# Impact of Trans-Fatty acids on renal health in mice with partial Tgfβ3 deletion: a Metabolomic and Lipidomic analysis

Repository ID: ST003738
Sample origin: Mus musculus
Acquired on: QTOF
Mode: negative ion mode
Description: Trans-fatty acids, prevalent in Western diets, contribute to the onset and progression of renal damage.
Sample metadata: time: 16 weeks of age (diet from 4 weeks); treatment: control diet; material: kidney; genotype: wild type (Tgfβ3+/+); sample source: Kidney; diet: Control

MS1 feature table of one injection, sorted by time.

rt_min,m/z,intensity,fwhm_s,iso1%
17.07,184.876,9.8e2,8,-
17.07,965.618,9.8e2,24,-
17.08,1036.156,2.4e3,173,92
17.08,1022.176,1.7e3,180,81
17.08,932.598,1.6e3,39,-
17.08,772.582,1.3e3,31,-
17.08,145.897,1.2e3,278,-
17.08,860.543,1.1e3,46,-
17.08,239.905,1.0e3,10,-
17.08,1030.118,9.6e2,16,-
17.08,978.541,9.6e2,23,-
17.10,840.607,3.9e3,64,47
17.10,670.029,1.3e3,53,49
17.10,1010.553,9.8e2,33,-
17.12,952.110,1.0e3,50,-
17.13,968.102,1.9e3,119,62
17.13,835.616,1.7e3,31,-
17.13,1198.803,1.6e3,11,70
17.13,99.945,1.1e3,10,-
17.15,702.544,2.8e3,19,48
17.15,754.076,2.6e3,387,70
17.15,1026.128,1.5e3,58,-
17.17,1024.171,1.2e3,192,-
17.17,861.548,9.9e2,10,-
17.18,817.642,3.8e3,34,-
17.18,816.611,1.5e3,40,-
17.20,243.890,1.3e3,302,-
17.20,192.930,9.6e2,14,-
17.22,970.717,1.2e3,12,-
17.22,144.943,1.0e3,47,-
17.23,741.509,1.9e3,13,-
17.23,727.494,1.4e3,14,-
17.23,1069.635,1.3e3,10,70
17.23,86.954,1.1e3,28,-
17.25,1001.587,1.6e3,35,-
17.25,777.415,1.6e3,19,-
17.25,1084.711,1.5e3,16,75
17.25,1000.583,1.4e3,44,-
17.27,818.645,2.1e3,30,-
17.27,239.905,1.1e3,9,-
17.27,848.656,1.1e3,35,-
17.27,845.625,1.1e3,30,-
17.27,138.907,1.0e3,23,-
17.28,760.434,2.3e3,16,55
17.28,770.464,1.9e3,14,48
17.28,1019.734,1.1e3,9,-
17.30,795.634,1.1e3,23,-
17.32,685.562,1.6e3,22,-
17.32,166.866,1.6e3,389,-
17.32,860.681,1.0e3,10,-
17.33,847.653,2.2e3,29,-
17.33,991.632,1.3e3,39,62
17.33,166.994,1.2e3,21,-
17.33,986.607,9.6e2,14,-
17.35,960.603,2.0e3,18,51
17.35,925.651,1.1e3,38,-
17.35,150.962,1.0e3,97,-
17.35,68.996,1.0e3,14,-
17.37,1337.868,1.3e3,9,69
17.37,355.988,1.0e3,48,-
17.38,296.991,1.1e3,29,-
17.42,966.098,2.3e3,18,-
17.42,301.932,1.2e3,61,-
17.43,1039.153,1.1e3,216,-
17.43,1044.118,1.0e3,55,-
17.45,876.688,3.0e3,22,-
17.45,740.083,1.1e3,54,-
17.47,233.861,9.7e2,24,-
17.48,854.671,2.9e3,13,-
17.48,967.103,1.7e3,118,-
17.50,281.008,3.2e3,105,-
17.50,892.087,1.2e3,107,-
17.50,877.690,1.1e3,26,-
17.50,1029.123,1.0e3,47,-
17.53,858.663,3.4e3,17,41
17.53,355.029,3.4e3,56,-
17.53,328.956,2.6e3,53,-
17.55,753.477,3.5e3,12,48
17.55,299.936,2.8e3,62,-
17.55,924.648,2.6e3,41,-
17.55,654.560,2.0e3,14,-
17.55,1027.127,1.3e3,57,-
17.55,330.954,1.1e3,19,-
17.57,748.525,1.4e3,16,-
17.57,746.525,1.2e3,11,-
17.57,255.942,1.1e3,24,-
17.57,812.661,1.0e3,8,-
17.57,814.561,1.0e3,32,-
17.58,1040.127,2.4e3,61,81
17.58,681.579,2.2e3,28,-
17.58,329.029,1.8e3,26,-
17.58,521.993,1.6e3,47,46
17.58,1028.123,1.5e3,52,-
17.58,1043.120,1.5e3,65,-
17.58,449.971,1.4e3,19,-
17.58,608.038,1.4e3,74,-
17.58,596.011,1.3e3,54,-
17.58,618.583,1.3e3,12,-
17.58,743.448,1.0e3,9,-
17.58,381.233,1.0e3,67,-
